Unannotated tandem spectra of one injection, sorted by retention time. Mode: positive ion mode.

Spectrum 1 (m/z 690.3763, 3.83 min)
++++ (70-100%): 129.1030, 246.1800
+++ (30-70%): 84.0807, 86.0946, 102.0542, 120.0788, 130.0864, 147.1158, 185.1692, 197.1259, 201.1232, 202.1241, 227.1743, 241.0792, 243.1313, 270.1110, 316.1129, 328.1867, 358.1584, 411.1882, 416.2934, 464.2503, 478.2313, 478.7479, 544.2320, 545.3367, 614.2941, 630.3735, 658.3093, 674.3740
++ (10-30%): 188.0760, 199.1825, 213.0885, 372.1727, 641.8336, 675.3724

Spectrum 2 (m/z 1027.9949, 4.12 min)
++++ (70-100%): 374.1548
++ (10-30%): 120.0787, 199.1822, 227.1032, 227.1740, 375.1608, 521.2261, 522.2145
+ (0-10%): 84.0800, 86.1027, 115.0478, 120.1003, 151.0829, 185.1296, 197.1303, 199.1065, 200.1928, 208.0314, 228.1039, 241.0789, 277.1064, 351.1378, 373.1992, 376.1630, 429.1692, 477.2459, 566.1954, 573.2893, 668.3024, 693.3481, 701.8384, 729.8246, 797.7814, 815.0275, 915.4771, 1012.8348

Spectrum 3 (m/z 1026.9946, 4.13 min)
++++ (70-100%): 374.1543
+++ (30-70%): 199.1078
++ (10-30%): 84.0453, 120.0793, 200.1138, 215.1506, 227.1030, 227.1775, 228.1032, 260.3201, 264.0928, 292.1617, 356.1505, 363.2278, 375.1589, 376.1506, 387.2153, 426.2214, 482.2602, 521.2202, 522.2249, 602.2988, 609.2497, 641.7634, 655.8452, 680.3596, 693.8516, 703.9888, 743.4211, 773.6290, 799.6354, 830.4059, 856.4084, 949.5382, 1009.9582, 1023.7079

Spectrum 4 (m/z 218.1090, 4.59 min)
++++ (70-100%): 202.0782, 203.0869
+++ (30-70%): 204.0870, 215.0827, 218.1068
++ (10-30%): 79.0231, 97.0677, 113.9925, 116.9683, 133.9232, 134.9443, 139.9504, 141.0862, 144.8251, 150.9973, 151.9393, 156.9644, 158.9356, 159.9900, 160.9873, 162.9227, 168.1532, 171.1048, 174.9684, 182.1445, 184.9347, 191.0813, 194.9461, 196.9459, 197.0129, 200.9392, 202.8765, 203.8347, 212.9196, 215.0323, 216.0943

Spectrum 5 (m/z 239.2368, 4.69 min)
++++ (70-100%): 142.1590
+++ (30-70%): 184.2054
++ (10-30%): 100.1099, 130.1580, 161.0353, 186.0069, 186.2240, 190.9686, 224.9432, 231.9488
+ (0-10%): 69.0458, 103.0527, 105.0340, 109.0964, 128.0556, 128.1401, 136.0713, 138.0216, 140.1010, 142.9603, 152.0643, 154.0690, 155.0327, 159.0309, 169.0593, 170.0715, 179.0828, 191.9424, 193.9501, 196.0597, 198.9345, 199.9902, 226.9483, 227.1131, 230.9254, 232.9381

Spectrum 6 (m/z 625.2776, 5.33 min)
++++ (70-100%): 622.0287
+++ (30-70%): 623.0306
++ (10-30%): 540.0048
+ (0-10%): 102.0370, 125.9908, 129.1009, 229.0468, 246.9248, 254.9258, 269.9440, 287.9462, 289.9432, 291.9439, 299.2567, 300.2589, 309.9555, 329.9555, 331.9600, 349.9617, 350.8660, 351.9627, 373.9586, 393.9707, 394.9769, 413.9769, 415.9720, 455.9911, 475.9930, 477.0061, 477.9893, 478.9868, 541.0081, 558.0148, 559.0207, 622.1146, 623.1030

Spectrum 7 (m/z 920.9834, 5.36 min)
++++ (70-100%): 120.0787, 129.1008, 159.0907, 191.1059, 244.1288
+++ (30-70%): 84.0790, 102.0553, 104.0512, 110.0732, 136.0758, 138.1268, 140.0688, 145.0621, 198.8505, 199.1899, 201.1306, 203.0694, 204.0926, 215.1396, 216.1038, 227.0683, 261.0889, 316.1664, 341.1535, 373.2067, 437.1487, 543.2214, 548.7910, 566.1955, 647.2461, 664.3491, 722.9449, 761.7449, 769.4236, 802.4122, 851.4634

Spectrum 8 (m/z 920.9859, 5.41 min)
++++ (70-100%): 129.1021, 191.1016, 566.1933
+++ (30-70%): 86.0952, 102.0541, 110.0716, 120.0795, 131.0857, 173.1278, 181.0570, 183.1115, 185.0917, 194.1577, 197.1665, 203.0862, 211.1390, 213.0851, 215.1380, 227.1018, 229.1169, 243.1373, 244.0928, 258.1460, 260.1958, 265.1221, 272.1538, 342.1259, 382.9980, 403.2043, 411.1852, 417.2236, 442.2314, 537.2444, 610.4080, 664.1901, 859.8672

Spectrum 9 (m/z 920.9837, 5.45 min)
++++ (70-100%): 102.0531, 120.0811, 129.1002
+++ (30-70%): 84.0453, 110.0719, 116.0692, 130.0510, 136.0743, 173.0948, 185.1282, 191.0975, 201.1222, 227.1030, 259.0954, 261.1239, 275.0854, 314.1744, 342.1328, 358.1649, 364.1715, 372.1435, 377.1997, 407.1767, 437.1544, 470.2575, 519.2224, 566.1909, 585.2863, 589.2922, 663.8723, 664.1747, 707.3168
++ (10-30%): 263.0999, 301.1802, 311.1737, 612.8759

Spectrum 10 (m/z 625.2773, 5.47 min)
++++ (70-100%): 622.0285
+++ (30-70%): 623.0325
++ (10-30%): 299.2575, 540.0040
+ (0-10%): 81.0739, 125.9925, 164.0870, 186.9638, 202.1608, 211.0412, 243.9375, 247.9382, 265.9429, 269.9392, 288.9423, 289.9474, 291.9350, 300.2563, 329.9586, 331.9503, 351.0146, 353.9600, 373.9659, 393.9706, 413.9698, 415.9714, 416.9654, 455.9869, 475.9926, 476.9880, 477.9894, 541.0051, 542.0045, 558.0089, 559.0158, 621.0281

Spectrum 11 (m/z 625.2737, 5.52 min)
++++ (70-100%): 622.0275
+++ (30-70%): 623.0305
++ (10-30%): 299.2575, 540.0052
+ (0-10%): 120.0797, 125.9930, 129.1050, 155.0140, 159.0936, 186.9634, 204.9704, 243.2270, 243.9405, 269.9357, 274.9310, 287.9493, 289.9427, 300.2619, 331.9527, 332.9429, 333.9491, 351.9613, 373.9651, 393.9696, 395.9709, 413.9753, 415.9716, 455.9853, 457.9930, 475.9928, 477.9892, 478.9958, 541.0082, 542.0355, 558.0211, 560.0182

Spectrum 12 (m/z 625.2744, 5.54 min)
++++ (70-100%): 622.0276
+++ (30-70%): 623.0304
++ (10-30%): 299.2617, 540.0074
+ (0-10%): 125.9926, 129.1000, 168.0011, 173.0175, 182.9691, 190.9741, 245.9284, 267.9397, 274.9319, 285.9506, 287.9470, 288.9277, 290.9314, 291.9376, 299.3120, 300.2613, 351.8740, 351.9624, 393.9749, 413.9728, 415.9789, 455.9843, 457.9861, 475.9944, 477.0023, 477.9896, 478.9883, 479.9898, 493.9883, 541.0077, 558.0214, 623.1597

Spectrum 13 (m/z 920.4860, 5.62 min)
++++ (70-100%): 86.0953, 120.0816, 129.1019, 191.1036, 213.0845, 566.1882
+++ (30-70%): 102.0554, 136.0760, 141.1010, 173.0930, 173.1282, 177.1118, 201.1248, 215.1398, 227.1372, 240.1353, 259.1400, 261.0958, 261.1340, 265.1179, 314.2147, 315.1555, 343.1658, 350.2034, 354.1879, 363.1647, 407.1786, 454.2010, 525.2606, 529.2892, 579.7139, 621.2863, 679.3488, 739.4155, 764.4304, 788.3760

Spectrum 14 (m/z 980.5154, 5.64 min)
++++ (70-100%): 116.0716, 120.0816, 187.1092
+++ (30-70%): 129.1010, 169.0962, 183.1116, 215.1367, 240.1350, 243.1392, 244.1302, 307.1158, 361.1868, 618.2978, 830.1421
++ (10-30%): 159.0876, 171.1143, 201.1196, 203.1208, 258.1506, 259.1065, 301.1485, 314.1935, 316.1649, 343.1605, 353.1767, 390.1271, 437.1791, 490.2313, 571.3062, 631.4056, 644.6706, 721.8868, 722.3943, 845.4359, 845.9556, 886.4378

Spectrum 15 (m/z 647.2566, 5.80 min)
++++ (70-100%): 299.2570, 349.0055, 647.2531
+++ (30-70%): 176.9922, 195.0030, 269.0368, 330.9954, 493.2466
++ (10-30%): 72.9723, 84.0835, 102.0643, 120.0802, 129.1086, 155.1143, 256.9566, 270.0377, 292.9635, 300.2575, 312.9823, 350.0118, 357.2433, 393.7911, 419.8259, 437.1912, 449.8093, 456.8244, 464.7856, 471.6553, 472.3074, 490.1298, 491.7728, 520.2739, 555.2242, 608.4250, 629.2496, 644.0183

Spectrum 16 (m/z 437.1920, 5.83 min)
++++ (70-100%): 437.1920
+ (0-10%): 105.0727, 112.0500, 120.0805, 124.1135, 132.9541, 133.0618, 144.0557, 154.1107, 166.0844, 225.0565, 225.9461, 239.9964, 251.9525, 270.9335, 277.1102, 288.9456, 294.8860, 298.9212, 301.9500, 303.1176, 319.1751, 325.8862, 329.8946, 336.3985, 360.0065, 361.8042, 366.8546, 369.3682, 378.8848, 380.8609, 393.8383, 396.8186, 402.8608, 420.8818, 432.4432

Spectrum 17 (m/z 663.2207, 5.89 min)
++++ (70-100%): 308.9455, 364.9719, 571.1704
+++ (30-70%): 290.9387, 515.1402
++ (10-30%): 120.0812, 129.1011, 136.9305, 153.0612, 156.0749, 210.9834, 215.1372, 244.0541, 252.9162, 264.1733, 269.0422, 270.9293, 303.0219, 323.0859, 341.2296, 346.9615, 369.1429, 385.2654, 401.3819, 427.0586, 444.2988, 449.2697, 453.1996, 469.2837, 475.1415, 509.2189, 531.2960, 549.7457, 571.2469, 573.1631, 575.3134

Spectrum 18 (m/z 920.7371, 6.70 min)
++++ (70-100%): 120.0816
+++ (30-70%): 129.1008, 173.0910, 191.1038, 192.1138, 226.1494
++ (10-30%): 102.0543, 104.0563, 127.8735, 130.0883, 169.0648, 193.1175, 205.0992, 215.0921, 257.1541, 286.1410, 290.0923, 300.1565, 313.2215, 343.1541, 370.2131, 390.1780, 409.1859, 444.2569, 453.2733, 501.8845, 580.2832, 610.7123, 644.0049, 685.3878, 741.7032, 747.9224, 785.3752, 787.9066, 845.9456, 881.4352

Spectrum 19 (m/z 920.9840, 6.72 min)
++++ (70-100%): 120.0800, 301.1455, 343.1629
+++ (30-70%): 82.8756, 102.0562, 104.0564, 121.0804, 129.1052, 130.1074, 138.8472, 169.1368, 177.1003, 186.1288, 191.1031, 192.1144, 205.0854, 289.0875, 297.1126, 329.1869, 339.2485, 382.0800, 420.2417, 442.2311, 454.2005, 472.1734, 472.2209, 483.2399, 534.2618, 575.2037, 614.3382, 671.4023, 740.8965, 777.1845, 784.3613, 818.3558
++ (10-30%): 557.9563

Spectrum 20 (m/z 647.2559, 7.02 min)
++++ (70-100%): 299.2593, 647.2526
+++ (30-70%): 195.0051, 269.0399, 330.9944, 349.0047
++ (10-30%): 153.1227, 176.9897, 256.9564, 271.9062, 274.9732, 297.0753, 300.2611, 301.1420, 325.2733, 342.1693, 350.0087, 355.3670, 365.1204, 366.1396, 367.0070, 367.2566, 371.2122, 372.1625, 385.1755, 387.4417, 415.1428, 423.0422, 424.0771, 475.2324, 487.9492, 493.2545, 494.2470, 504.7878, 553.4621, 629.2283

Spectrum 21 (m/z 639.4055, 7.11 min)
++++ (70-100%): 639.4067
++ (10-30%): 155.0117, 313.2737
+ (0-10%): 98.9827, 120.0778, 121.0892, 123.1168, 129.1006, 155.0689, 173.0269, 234.9756, 247.0667, 256.9663, 268.1433, 300.8899, 301.1403, 303.1479, 311.2591, 313.3379, 314.2801, 316.2159, 331.2267, 339.2306, 345.2398, 357.2310, 368.8797, 390.8700, 399.1629, 414.8315, 426.1229, 426.8495, 429.3463, 460.8301, 490.3591, 609.4067, 637.7960

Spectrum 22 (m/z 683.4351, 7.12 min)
++++ (70-100%): 683.4333
+ (0-10%): 102.0664, 136.0691, 155.0105, 185.0782, 211.0317, 215.0893, 259.0291, 271.0974, 292.9239, 301.1577, 325.9224, 331.1399, 332.3783, 346.2452, 351.8907, 363.9416, 368.1813, 369.6743, 375.9539, 381.8163, 388.2291, 406.0036, 406.9053, 407.3065, 433.1650, 436.2238, 464.3318, 469.8140, 488.8064, 511.9825, 555.1383, 593.1595, 594.1535, 597.3149, 611.1639

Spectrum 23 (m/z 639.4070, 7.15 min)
++++ (70-100%): 639.4064
++ (10-30%): 313.2745
+ (0-10%): 101.0586, 116.0693, 120.0854, 155.0116, 199.0949, 215.0222, 271.1570, 311.1976, 311.2643, 315.2939, 320.9706, 321.2071, 324.1661, 335.1165, 337.1868, 339.2196, 352.1107, 352.9132, 357.2290, 358.8611, 365.2499, 367.1902, 375.2418, 381.8356, 384.3063, 396.9219, 400.2200, 529.1860, 543.8934, 553.2911, 570.1472, 570.3835, 587.2722, 637.3072

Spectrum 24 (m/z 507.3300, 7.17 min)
++++ (70-100%): 507.3278
+ (0-10%): 55.9334, 103.0529, 110.1059, 111.0417, 127.0356, 127.0610, 136.0667, 151.0780, 155.0658, 159.0084, 160.0882, 171.0630, 172.0658, 176.2213, 199.0953, 214.1369, 227.0563, 231.0850, 239.1043, 259.1130, 267.0440, 272.9293, 297.1334, 301.1355, 323.2603, 330.8794, 368.8681, 373.3257, 401.3542, 419.8876, 435.2236, 440.2187, 449.1689, 488.1999, 505.3288

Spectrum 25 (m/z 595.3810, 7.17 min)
++++ (70-100%): 595.3815
+ (0-10%): 86.0953, 155.0670, 156.0741, 171.0633, 186.0964, 200.1073, 221.0367, 222.1257, 249.1490, 266.0152, 290.1568, 292.9198, 293.2049, 299.2618, 301.1393, 302.1411, 311.2159, 321.2377, 323.2532, 335.1638, 339.2248, 340.2234, 351.9276, 357.2284, 374.7599, 375.2423, 393.1919, 433.7277, 452.2625, 469.2415, 485.3139, 491.1385, 508.2556, 510.2699, 559.2864

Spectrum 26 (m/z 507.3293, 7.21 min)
++++ (70-100%): 507.3298
+ (0-10%): 111.0383, 120.9821, 129.0520, 129.1062, 136.0668, 142.0586, 143.0840, 155.0699, 161.0960, 174.1322, 198.2344, 202.9192, 211.1541, 218.0735, 230.2458, 239.9567, 243.1181, 261.2061, 267.1351, 299.1897, 301.1461, 313.2078, 320.2019, 321.2072, 324.2665, 329.0632, 329.3806, 331.1798, 358.3620, 369.2502, 381.1960, 422.2266, 428.2678, 442.0310, 505.4229

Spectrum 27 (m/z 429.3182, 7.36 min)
++++ (70-100%): 429.3187
++ (10-30%): 90.9799, 233.1143, 291.1076, 324.3239, 325.3229
+ (0-10%): 84.0781, 121.1068, 129.0859, 158.9627, 159.1163, 169.0568, 175.0410, 194.9425, 196.9879, 211.1107, 227.0444, 248.9295, 254.0077, 255.1721, 268.0782, 312.9123, 313.2957, 314.8705, 319.6970, 323.7619, 339.2153, 361.1885, 370.1446, 372.1898, 389.1580, 390.3669, 390.8501, 405.1588, 413.2726, 427.1988

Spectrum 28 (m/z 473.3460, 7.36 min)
++++ (70-100%): 473.3449
++ (10-30%): 132.0503, 203.0665, 222.0132, 223.1640, 228.1060, 288.6993, 312.2691, 345.2429, 375.2874, 379.2047
+ (0-10%): 167.0904, 172.8805, 174.0404, 186.0368, 228.1721, 240.9123, 261.0551, 261.2511, 274.1731, 292.9676, 296.9759, 297.2403, 302.1335, 321.2090, 323.2470, 325.1334, 330.9302, 340.2236, 351.4211, 360.3805, 381.1097, 381.3193, 390.0174, 407.2383, 449.1691

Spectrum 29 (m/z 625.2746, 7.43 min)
++++ (70-100%): 622.0305
+++ (30-70%): 299.2585, 623.0289
++ (10-30%): 155.0116, 300.2589, 540.0040
+ (0-10%): 98.9841, 109.1033, 125.9877, 156.0140, 216.9681, 229.0456, 245.9426, 289.9388, 301.2567, 309.0152, 309.9529, 322.2363, 327.2262, 331.9552, 349.9595, 350.2724, 351.9582, 393.9713, 411.9843, 413.9712, 435.2460, 436.2589, 457.9801, 475.9889, 477.9890, 478.9917, 541.0139, 558.0184, 558.0836, 622.2808

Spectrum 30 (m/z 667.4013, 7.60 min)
++++ (70-100%): 667.4009
++ (10-30%): 125.1323, 198.9750, 291.0224, 299.2577, 352.9766, 370.9849, 423.1860, 515.2369, 577.1866
+ (0-10%): 130.0522, 142.9485, 157.0816, 165.0818, 225.8926, 234.1261, 243.1661, 260.9319, 278.9329, 282.0767, 301.1771, 312.9439, 323.8692, 352.2638, 353.0478, 353.9801, 354.1917, 365.2125, 371.2086, 374.2445, 379.1872, 401.2111, 516.1473, 516.2374, 622.0219, 639.4136

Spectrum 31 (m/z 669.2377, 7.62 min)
++++ (70-100%): 667.3990
+++ (30-70%): 198.9754, 669.2344
++ (10-30%): 79.0514, 124.9300, 144.0797, 155.0179, 291.0237, 291.2041, 317.0542, 319.2207, 333.7096, 352.9796, 357.2415, 364.2893, 370.9850, 372.9916, 375.2603, 386.8827, 391.9905, 417.1992, 423.1860, 424.1902, 441.1803, 484.2197, 499.9804, 515.2369, 559.2017, 577.1955, 604.7581, 607.3079, 622.0468, 624.4415, 651.2175, 657.5770, 667.4667

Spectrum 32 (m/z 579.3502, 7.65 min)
++++ (70-100%): 579.3488
++ (10-30%): 301.1419
+ (0-10%): 109.1027, 111.0425, 164.0769, 216.0583, 235.0609, 242.9096, 245.0740, 245.0989, 247.1448, 265.0337, 278.2003, 284.9285, 294.8795, 302.1491, 305.2444, 308.8956, 311.2557, 313.1338, 332.8822, 335.1238, 343.1633, 363.1482, 372.6693, 385.1798, 389.2246, 419.8510, 424.0202, 453.2250, 461.2227, 503.3288, 505.0786, 529.2044, 560.8202, 577.4999

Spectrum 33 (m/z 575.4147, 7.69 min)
++++ (70-100%): 575.4117
++ (10-30%): 277.2131, 293.2057, 299.1896, 303.1844
+ (0-10%): 118.8638, 129.1062, 164.9285, 178.1106, 183.1439, 218.0030, 243.0894, 247.2010, 250.9440, 268.1660, 285.1777, 300.9010, 301.1597, 303.1419, 304.6715, 309.1922, 311.2616, 314.0667, 321.2770, 345.2397, 348.8394, 365.2157, 367.2587, 368.9064, 387.2348, 399.1668, 451.8272, 459.3674, 512.2343, 521.8262, 528.7928

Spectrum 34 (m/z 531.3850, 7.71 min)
++++ (70-100%): 531.3843
++ (10-30%): 398.8651
+ (0-10%): 126.0279, 130.0862, 133.0849, 133.1009, 140.9023, 163.1488, 165.0894, 166.0820, 177.1118, 211.1453, 222.1554, 229.2152, 249.1459, 272.0999, 291.0041, 291.1364, 291.2178, 293.1853, 302.2051, 305.1159, 324.1877, 339.0987, 359.2642, 360.8410, 365.2766, 381.8163, 387.2700, 389.9270, 407.1179, 417.2414, 437.2250, 489.1463, 529.2531, 529.3599

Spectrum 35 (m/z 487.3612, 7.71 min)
++++ (70-100%): 487.3578
++ (10-30%): 301.1391
+ (0-10%): 142.9414, 144.0773, 153.0466, 175.1199, 177.0245, 181.0517, 191.9626, 212.0823, 215.9765, 227.0863, 228.9835, 235.0121, 266.0412, 267.0603, 268.0228, 269.9367, 274.9109, 276.2078, 290.2619, 296.9622, 301.1770, 303.1432, 303.1883, 305.1610, 305.2236, 327.2324, 354.1804, 362.9626, 364.9309, 365.1512, 412.1786, 412.8054, 432.3419, 485.3447

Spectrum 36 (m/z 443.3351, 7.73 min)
++++ (70-100%): 443.3358
+ (0-10%): 130.9924, 136.0830, 142.9033, 142.9461, 144.0802, 177.1303, 186.1019, 200.9220, 201.0037, 203.0211, 218.9198, 230.9129, 242.8415, 249.1522, 251.1708, 259.7527, 264.2640, 264.8881, 274.2290, 285.1735, 290.9295, 293.1717, 299.2791, 301.1418, 303.1986, 307.1507, 311.8757, 317.0720, 321.1666, 349.2480, 385.1682, 389.0443, 427.1288, 428.1155, 441.2221

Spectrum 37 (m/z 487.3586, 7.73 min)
++++ (70-100%): 487.3583
++ (10-30%): 301.1425
+ (0-10%): 80.9462, 86.1064, 147.0322, 153.1055, 158.0573, 162.1372, 186.0856, 198.9739, 200.9812, 214.9465, 219.1022, 240.0597, 245.1518, 250.9752, 278.1241, 293.2092, 306.2316, 311.2967, 314.8517, 323.0719, 327.0000, 347.2595, 351.1825, 358.2325, 365.2082, 373.2644, 385.3008, 430.8510, 436.2570, 438.2190, 441.2873, 465.1932, 484.3379, 484.7843

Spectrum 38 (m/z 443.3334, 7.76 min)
++++ (70-100%): 443.3327
++ (10-30%): 166.0793, 200.1815, 226.9065, 300.2048, 301.1435
+ (0-10%): 142.9936, 151.0218, 164.0437, 164.9285, 166.0973, 190.9604, 208.9354, 208.9814, 223.0570, 226.9903, 236.9359, 257.0427, 272.1588, 291.7471, 298.8767, 299.0760, 303.1916, 307.1645, 317.1993, 323.1289, 324.3128, 353.8661, 364.9687, 369.2443, 381.0435, 395.4696, 399.2779, 407.3343, 417.8451, 427.3300

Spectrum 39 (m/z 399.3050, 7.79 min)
++++ (70-100%): 399.3076
++ (10-30%): 132.9885, 143.0292, 157.0840, 159.0209, 159.1112, 296.2962, 307.0286, 339.0985, 343.2294, 352.3680
+ (0-10%): 119.0849, 135.0044, 143.0530, 145.0621, 149.1295, 172.1388, 206.1174, 210.0259, 217.1906, 219.0961, 225.0536, 229.0977, 237.1624, 243.2101, 275.8509, 276.1251, 294.1595, 311.2949, 314.8738, 323.2218, 340.3443, 350.7689, 351.1339, 379.3071, 393.1839

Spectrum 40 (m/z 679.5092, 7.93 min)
++++ (70-100%): 351.2522
++ (10-30%): 112.0271, 349.2701, 352.2536, 353.2626, 677.4838
+ (0-10%): 130.9992, 158.9608, 168.1094, 191.1036, 198.9758, 209.1912, 218.0733, 219.2139, 268.8913, 274.1630, 278.9334, 289.1282, 291.2346, 296.2498, 300.2564, 312.8804, 324.9102, 331.2627, 332.2041, 333.2376, 369.2537, 373.2236, 375.3411, 379.2140, 388.8872, 426.1882, 443.2603, 586.2896, 645.8840, 657.3525

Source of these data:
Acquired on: maXis
Method: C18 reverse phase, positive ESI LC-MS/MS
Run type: blank
Keywords: Metabolomics
Repository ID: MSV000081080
